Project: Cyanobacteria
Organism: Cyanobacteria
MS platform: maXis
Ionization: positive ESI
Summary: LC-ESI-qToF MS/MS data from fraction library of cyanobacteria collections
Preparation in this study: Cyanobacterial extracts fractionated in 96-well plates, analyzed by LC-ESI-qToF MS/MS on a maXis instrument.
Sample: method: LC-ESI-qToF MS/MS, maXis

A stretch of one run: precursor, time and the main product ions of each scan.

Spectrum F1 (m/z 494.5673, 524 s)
107.087 6
244.878 6
256.043 6
288.918 16
364.784 6
433.755 7
451.305 7
475.345 6
480.366 9
494.562 100

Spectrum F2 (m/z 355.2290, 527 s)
109.028 7
114.123 6
142.087 6
193.214 6
213.169 6
288.924 10
313.291 8
331.301 15
349.321 10
355.227 100

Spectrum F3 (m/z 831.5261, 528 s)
149.062 9
161.095 12
184.072 18
313.274 15
315.283 9
316.135 10
357.199 14
437.174 9
829.476 10
831.526 100

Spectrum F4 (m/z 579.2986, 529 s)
226.955 15
433.244 19
491.250 13
492.250 18
493.251 12
506.266 13
507.279 28
551.256 21
577.357 12
579.294 100

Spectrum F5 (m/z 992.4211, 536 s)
107.085 12
226.940 10
367.308 10
567.255 11
583.878 10
670.897 10
803.548 10
826.331 11
950.391 13
992.418 100

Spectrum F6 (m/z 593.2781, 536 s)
208.240 10
226.958 9
460.222 13
461.237 11
505.229 11
533.253 15
534.255 11
564.239 12
591.375 14
593.272 100

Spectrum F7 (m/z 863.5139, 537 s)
184.074 10
226.951 9
497.307 18
569.325 7
570.332 8
665.385 21
666.396 9
819.496 6
830.515 7
863.513 100

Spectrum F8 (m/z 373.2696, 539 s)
131.089 5
177.087 6
181.096 5
193.081 7
207.110 6
223.151 6
254.933 5
371.164 6
371.251 8
373.267 100

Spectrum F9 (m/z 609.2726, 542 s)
435.219 7
449.239 7
450.245 7
463.210 19
477.227 10
479.231 8
536.241 12
550.259 41
551.258 28
609.271 100

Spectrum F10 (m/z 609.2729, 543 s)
421.235 8
435.211 8
463.215 11
477.228 19
478.233 13
521.225 8
536.232 8
550.255 41
551.260 15
609.270 100

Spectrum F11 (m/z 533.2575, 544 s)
127.044 9
295.201 9
500.226 12
505.265 11
514.227 12
515.245 51
516.253 23
519.233 11
531.367 9
533.255 100

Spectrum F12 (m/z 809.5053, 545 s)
184.076 2
277.182 2
313.271 3
335.185 5
497.306 13
498.317 4
553.264 14
554.263 3
647.444 2
809.502 100

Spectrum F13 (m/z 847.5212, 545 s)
184.075 26
373.198 14
497.311 30
498.315 22
569.328 16
626.348 20
665.385 29
801.475 13
845.515 30
847.516 100

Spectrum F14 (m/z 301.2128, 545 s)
112.087 8
172.867 9
239.240 12
240.238 20
257.249 21
258.251 22
259.252 17
275.258 10
276.266 14
301.211 100

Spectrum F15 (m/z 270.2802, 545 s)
152.968 6
211.122 8
227.138 8
251.188 5
268.276 7
270.279 100

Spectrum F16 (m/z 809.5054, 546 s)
184.075 3
313.272 3
335.187 5
497.309 5
498.312 2
553.264 10
554.267 5
647.456 4
807.615 3
809.501 100

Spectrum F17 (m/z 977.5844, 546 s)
243.942 6
297.122 6
313.270 9
471.250 6
649.477 6
659.359 28
660.358 13
661.379 7
815.546 7
977.578 100

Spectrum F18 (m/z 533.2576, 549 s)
135.056 11
434.261 13
474.249 9
475.237 13
488.243 10
500.218 11
501.221 10
505.255 12
515.244 31
533.255 100

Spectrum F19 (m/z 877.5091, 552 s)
184.077 15
494.564 11
529.260 14
543.293 23
749.422 15
789.443 11
831.465 31
832.462 15
833.466 14
877.507 100

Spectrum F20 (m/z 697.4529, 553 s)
120.838 11
123.038 9
183.070 11
183.919 11
249.070 10
441.209 12
497.312 20
546.528 13
570.287 9
697.445 100

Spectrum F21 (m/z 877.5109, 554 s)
131.087 19
315.108 13
543.292 21
575.274 13
615.325 14
749.425 13
831.466 44
832.475 35
833.466 13
877.505 100

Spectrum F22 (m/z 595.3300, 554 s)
145.099 6
227.102 6
327.222 12
421.239 7
495.543 6
522.300 9
523.302 9
567.298 11
593.387 6
595.327 100

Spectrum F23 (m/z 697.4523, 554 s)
129.028 6
183.137 8
367.313 5
373.276 7
441.206 12
442.209 7
497.308 11
548.362 6
675.158 5
697.449 100

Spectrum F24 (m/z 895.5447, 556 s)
131.082 8
184.076 12
223.150 11
241.160 8
313.273 100
314.277 24
316.202 8
571.435 40
715.476 8
733.494 15

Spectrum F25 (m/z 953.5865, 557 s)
147.117 13
257.250 18
313.273 100
314.278 23
495.575 14
571.431 32
611.462 17
612.459 14
629.482 14
631.486 15

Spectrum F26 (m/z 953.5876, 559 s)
123.083 11
281.191 12
313.274 100
314.277 36
531.402 22
629.480 20
630.489 12
773.521 12
774.512 16
791.533 19

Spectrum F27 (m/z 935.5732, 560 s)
157.104 13
283.204 23
313.274 100
314.277 25
611.468 18
613.480 37
614.481 17
637.379 14
775.528 19
935.573 40

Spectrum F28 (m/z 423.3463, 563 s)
119.089 6
173.132 6
195.127 8
201.164 6
213.154 8
257.025 7
267.213 6
354.312 7
421.237 9
423.342 100

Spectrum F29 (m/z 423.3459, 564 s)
95.084 5
109.104 4
169.200 4
271.194 8
307.091 5
319.227 8
353.297 5
421.241 5
421.326 12
423.344 100

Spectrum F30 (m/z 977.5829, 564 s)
201.119 11
233.119 9
313.275 13
437.181 11
659.361 31
660.359 11
813.511 11
975.558 86
975.670 9
977.579 100

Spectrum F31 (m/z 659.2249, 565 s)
491.239 14
501.149 18
507.270 26
559.138 15
574.177 14
580.308 13
631.186 19
633.174 27
657.407 13
659.226 100

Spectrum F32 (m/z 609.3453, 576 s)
313.268 7
421.240 15
422.236 7
507.282 7
535.302 9
536.309 7
553.278 8
581.309 22
582.314 10
609.341 100

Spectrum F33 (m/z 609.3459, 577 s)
313.273 3
421.232 3
422.242 3
476.260 2
493.253 3
494.264 4
522.303 3
581.312 3
582.310 5
609.343 100

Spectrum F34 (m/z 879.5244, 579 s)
109.067 15
543.293 16
544.294 17
545.299 16
671.345 28
672.348 14
791.444 29
876.529 15
877.505 69
879.519 100

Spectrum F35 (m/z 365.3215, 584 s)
129.071 8
144.103 8
150.138 8
157.101 14
158.959 8
159.116 8
160.106 8
197.134 11
363.242 13
365.321 100

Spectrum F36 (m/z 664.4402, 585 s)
133.104 8
226.948 20
249.110 8
258.178 8
494.572 8
653.840 8
661.451 8
661.957 21
662.232 9
664.438 100

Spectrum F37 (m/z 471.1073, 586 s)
116.054 7
172.116 15
173.122 4
268.024 4
286.033 3
468.426 4
468.543 4
469.260 4
469.325 5
471.106 100

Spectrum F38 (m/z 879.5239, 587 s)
172.115 12
423.188 10
471.105 100
472.105 31
473.102 55
474.103 21
522.592 16
523.600 13
712.424 10
879.525 33

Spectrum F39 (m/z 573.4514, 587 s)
158.968 5
163.069 5
256.222 7
284.285 5
313.275 7
374.781 5
487.525 5
494.568 5
571.317 6
573.447 100

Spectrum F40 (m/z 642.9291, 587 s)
217.201 10
226.949 10
287.229 9
325.133 9
625.223 9
639.940 12
640.455 13
640.521 14
640.939 12
642.928 100

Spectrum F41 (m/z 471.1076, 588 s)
105.067 7
116.050 18
128.141 8
172.115 31
173.112 11
207.073 7
320.862 7
339.170 7
468.530 9
471.104 100

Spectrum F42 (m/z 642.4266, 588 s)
255.146 13
312.265 13
440.191 12
495.658 12
507.133 13
554.358 15
576.391 14
639.513 33
640.460 24
642.423 100

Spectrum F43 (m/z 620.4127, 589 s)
203.024 15
229.234 11
263.153 12
305.169 12
367.321 11
477.218 11
617.402 18
617.906 12
618.490 12
620.412 100

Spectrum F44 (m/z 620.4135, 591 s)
133.061 8
156.140 10
276.160 9
291.203 9
351.979 10
550.258 13
617.436 15
618.448 14
618.527 13
620.409 100

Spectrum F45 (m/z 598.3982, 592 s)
133.090 3
221.140 3
578.514 3
587.408 4
587.921 4
595.398 3
595.915 5
596.417 8
596.584 5
598.399 100

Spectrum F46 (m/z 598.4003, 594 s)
199.101 8
226.949 8
553.735 8
561.494 8
587.414 10
595.289 12
595.475 8
595.919 9
596.596 12
598.397 100

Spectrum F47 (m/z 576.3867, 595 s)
158.963 9
264.259 5
279.205 6
320.186 5
393.713 6
536.326 7
573.449 18
574.411 9
574.453 15
576.386 100

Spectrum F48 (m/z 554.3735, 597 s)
264.271 6
389.287 9
501.235 7
511.315 8
515.934 6
535.421 8
543.878 7
551.509 14
551.894 8
554.370 100

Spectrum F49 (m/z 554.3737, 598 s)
166.090 5
232.124 4
336.762 4
352.892 5
364.249 5
417.370 4
418.244 4
551.891 16
552.390 8
554.372 100

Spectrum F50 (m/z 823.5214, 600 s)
184.074 9
226.953 7
277.176 4
329.241 6
494.549 4
496.400 5
497.308 6
498.313 5
567.280 7
823.517 100

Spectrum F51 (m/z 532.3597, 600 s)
329.238 9
336.379 9
395.223 8
395.730 8
465.196 10
522.855 12
529.380 14
529.890 8
530.385 18
532.361 100

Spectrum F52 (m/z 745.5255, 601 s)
127.120 10
309.160 9
329.243 20
376.413 10
476.761 11
493.250 11
565.477 10
709.371 12
743.506 16
745.524 100

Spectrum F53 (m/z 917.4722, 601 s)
150.091 47
153.044 47
494.564 57
583.252 69
594.265 56
599.326 49
872.431 52
912.972 53
915.572 62
917.469 100

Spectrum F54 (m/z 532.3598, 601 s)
188.099 4
210.108 4
246.163 4
329.280 4
465.220 4
466.728 4
529.375 8
529.878 6
530.378 7
532.357 100

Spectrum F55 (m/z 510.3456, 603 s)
229.149 5
242.287 5
308.131 7
373.206 8
470.247 5
471.102 5
474.304 5
500.864 6
508.580 100
510.345 85

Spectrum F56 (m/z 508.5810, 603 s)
133.088 9
147.119 8
242.281 9
272.326 8
336.254 9
373.213 8
398.243 14
499.346 13
506.363 12
508.579 100

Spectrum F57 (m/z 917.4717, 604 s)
160.974 41
163.127 38
286.982 45
401.057 53
461.314 40
583.255 55
584.253 49
789.972 55
901.467 36
917.461 100

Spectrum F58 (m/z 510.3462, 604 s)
133.088 5
210.117 2
256.266 2
280.156 2
376.208 3
415.242 2
499.275 2
507.445 2
508.579 50
510.344 100

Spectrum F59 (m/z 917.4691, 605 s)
212.173 15
216.928 15
479.032 17
494.554 21
496.422 18
627.620 16
677.980 18
737.549 21
901.467 17
917.467 100

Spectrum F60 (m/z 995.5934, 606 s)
185.044 17
346.088 13
347.091 22
491.177 13
522.596 12
563.205 14
613.356 15
659.357 15
660.368 15
995.588 100

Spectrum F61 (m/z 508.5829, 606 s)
100.117 6
131.002 6
177.109 10
181.083 6
328.180 6
373.722 8
448.241 6
491.506 5
492.327 6
508.582 100

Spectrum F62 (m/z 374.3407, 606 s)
158.968 10
271.867 8
312.740 7
331.263 8
333.287 10
355.223 7
372.160 10
374.340 100

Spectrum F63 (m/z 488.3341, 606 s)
286.225 6
351.202 8
423.241 6
447.319 7
449.337 6
450.329 7
478.349 6
481.689 6
486.434 8
488.332 100

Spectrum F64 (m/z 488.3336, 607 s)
165.101 7
182.935 6
226.949 6
356.710 6
363.299 6
449.346 5
470.770 7
485.865 6
486.504 6
488.331 100

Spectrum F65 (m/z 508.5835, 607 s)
252.891 9
256.296 9
270.340 9
316.797 9
389.161 10
439.373 9
441.340 11
496.407 10
499.364 9
508.580 100

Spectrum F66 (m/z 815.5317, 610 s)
184.073 26
226.964 10
277.100 13
278.267 10
313.267 11
497.312 40
621.794 10
812.540 17
813.542 15
815.524 100

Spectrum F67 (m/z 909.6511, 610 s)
98.918 10
573.871 10
598.244 10
634.875 11
713.501 10
770.853 13
775.710 11
784.554 10
851.773 11
909.646 100

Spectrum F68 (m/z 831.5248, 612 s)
315.106 20
497.306 33
498.306 13
703.435 19
743.474 12
761.474 11
785.478 33
786.476 14
787.484 11
831.522 100

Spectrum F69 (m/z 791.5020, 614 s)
313.274 64
314.275 14
373.183 12
467.372 12
468.375 12
475.332 12
535.245 15
571.431 14
629.480 14
791.493 100

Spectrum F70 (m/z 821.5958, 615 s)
109.100 11
184.075 19
189.007 11
277.189 10
313.272 13
567.258 14
567.358 10
613.485 13
817.437 10
821.592 100

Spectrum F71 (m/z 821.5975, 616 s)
313.270 19
430.240 10
494.571 11
495.299 13
732.456 11
817.526 14
818.543 12
819.523 12
819.567 11
821.593 100

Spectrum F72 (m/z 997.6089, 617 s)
522.595 100
523.601 36
524.605 15
547.226 11
675.331 12
787.434 11
829.452 27
831.526 21
995.580 12
997.598 22

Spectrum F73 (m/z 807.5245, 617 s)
184.078 9
313.278 7
413.267 100
414.269 44
415.269 11
416.282 10
495.300 9
571.775 8
804.479 8
807.533 17

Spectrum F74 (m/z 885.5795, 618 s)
413.268 33
414.269 16
494.563 34
495.299 100
495.575 10
496.303 28
497.306 9
815.531 14
882.537 6
885.575 12

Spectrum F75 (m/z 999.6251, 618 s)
522.594 23
523.601 30
524.620 16
659.357 19
788.455 15
829.495 21
831.519 27
911.537 27
912.558 17
999.621 100

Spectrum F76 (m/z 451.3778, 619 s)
184.889 6
200.197 6
202.972 9
240.244 6
243.836 6
253.125 9
338.148 6
413.268 26
421.474 7
451.375 100

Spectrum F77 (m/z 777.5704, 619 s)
281.188 16
283.211 21
313.274 22
314.275 32
611.461 20
613.485 24
775.532 14
775.610 18
775.647 23
777.568 100

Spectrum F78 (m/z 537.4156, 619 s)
110.081 11
261.184 11
390.170 11
495.298 100
496.304 23
497.308 15
534.336 12
535.341 11
535.441 12
537.415 72

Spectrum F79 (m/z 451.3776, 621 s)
182.992 6
249.931 5
252.164 5
256.267 6
309.153 6
386.993 6
413.263 11
413.308 6
414.282 6
451.377 100

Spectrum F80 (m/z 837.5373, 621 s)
184.073 38
226.952 22
313.277 9
581.295 13
706.413 12
707.430 12
769.486 12
833.527 18
834.522 11
837.533 100

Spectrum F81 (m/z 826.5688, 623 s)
313.273 54
333.247 77
497.304 58
569.327 57
624.383 64
645.504 44
665.387 60
705.417 100
706.414 44
745.448 44

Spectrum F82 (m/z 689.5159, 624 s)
189.108 7
203.024 6
241.165 9
301.212 6
407.355 7
418.200 6
440.150 6
685.416 7
686.464 7
689.515 100

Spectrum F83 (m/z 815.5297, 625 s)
184.073 6
226.952 4
313.279 5
497.310 13
498.311 3
559.286 4
589.452 4
796.552 4
813.510 25
815.526 100

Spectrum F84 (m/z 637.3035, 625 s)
158.964 16
226.950 35
310.306 15
362.924 15
430.911 23
463.217 23
564.275 14
578.291 34
634.435 22
637.301 100

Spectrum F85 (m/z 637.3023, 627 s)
226.951 41
235.136 8
313.268 16
318.145 8
362.928 10
430.916 17
578.292 14
635.333 11
635.454 12
637.307 100

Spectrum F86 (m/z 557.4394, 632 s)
105.066 9
247.217 8
294.937 8
512.400 10
539.321 9
540.283 8
554.876 8
555.356 9
555.410 14
557.438 100

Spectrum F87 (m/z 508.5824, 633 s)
154.956 2
175.958 2
226.952 6
236.122 3
451.263 2
453.193 2
464.391 3
467.340 3
506.361 4
508.579 100

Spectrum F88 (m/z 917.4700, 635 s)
226.949 43
329.053 16
494.567 33
583.252 38
709.330 22
751.334 29
791.368 21
899.454 44
900.465 16
917.469 100

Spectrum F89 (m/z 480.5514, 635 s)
169.200 8
226.959 8
242.288 8
312.884 9
343.141 10
388.188 8
441.333 12
477.348 15
478.297 9
480.550 100

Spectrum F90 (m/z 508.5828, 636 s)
184.887 3
226.948 6
254.289 5
270.317 3
278.158 3
377.781 3
457.207 3
493.596 3
506.406 6
508.580 100

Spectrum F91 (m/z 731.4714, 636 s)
159.048 9
331.220 13
361.200 31
417.258 53
418.262 10
419.266 14
430.918 10
522.587 14
713.456 11
731.471 100

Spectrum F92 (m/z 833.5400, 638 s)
497.313 14
566.888 5
663.410 12
665.382 5
745.448 20
746.450 13
815.522 7
816.524 7
831.520 23
833.537 100

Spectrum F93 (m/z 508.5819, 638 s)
226.952 4
304.975 3
414.772 3
415.311 3
439.159 3
463.379 3
493.556 3
505.402 2
506.560 3
508.581 100

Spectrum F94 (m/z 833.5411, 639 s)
315.103 16
497.307 31
625.354 26
663.403 41
664.407 29
745.450 36
746.455 28
747.466 15
831.517 29
833.535 100

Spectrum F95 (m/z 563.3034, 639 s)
226.952 13
362.925 16
430.909 10
447.223 10
532.233 7
535.277 23
535.295 21
536.320 11
561.291 9
563.301 100

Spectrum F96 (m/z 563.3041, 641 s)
226.950 5
430.913 3
435.249 5
447.220 5
507.277 4
524.325 6
535.294 6
536.270 4
561.288 3
563.300 100

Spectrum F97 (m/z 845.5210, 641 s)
171.118 4
202.165 4
226.952 3
313.269 4
359.258 10
521.314 3
543.293 42
544.296 18
545.302 7
845.514 100

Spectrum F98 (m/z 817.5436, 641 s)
184.071 20
226.951 17
313.293 14
497.314 25
498.315 12
561.301 12
813.536 12
814.563 14
815.522 43
817.542 100

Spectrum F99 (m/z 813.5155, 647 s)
226.953 16
313.277 9
362.923 11
430.916 14
497.310 27
558.288 9
809.550 15
810.549 8
811.536 8
813.512 100

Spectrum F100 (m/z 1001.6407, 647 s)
347.093 19
575.272 28
576.281 18
591.287 15
659.363 18
731.376 28
732.393 33
733.388 19
829.504 31
1001.636 100
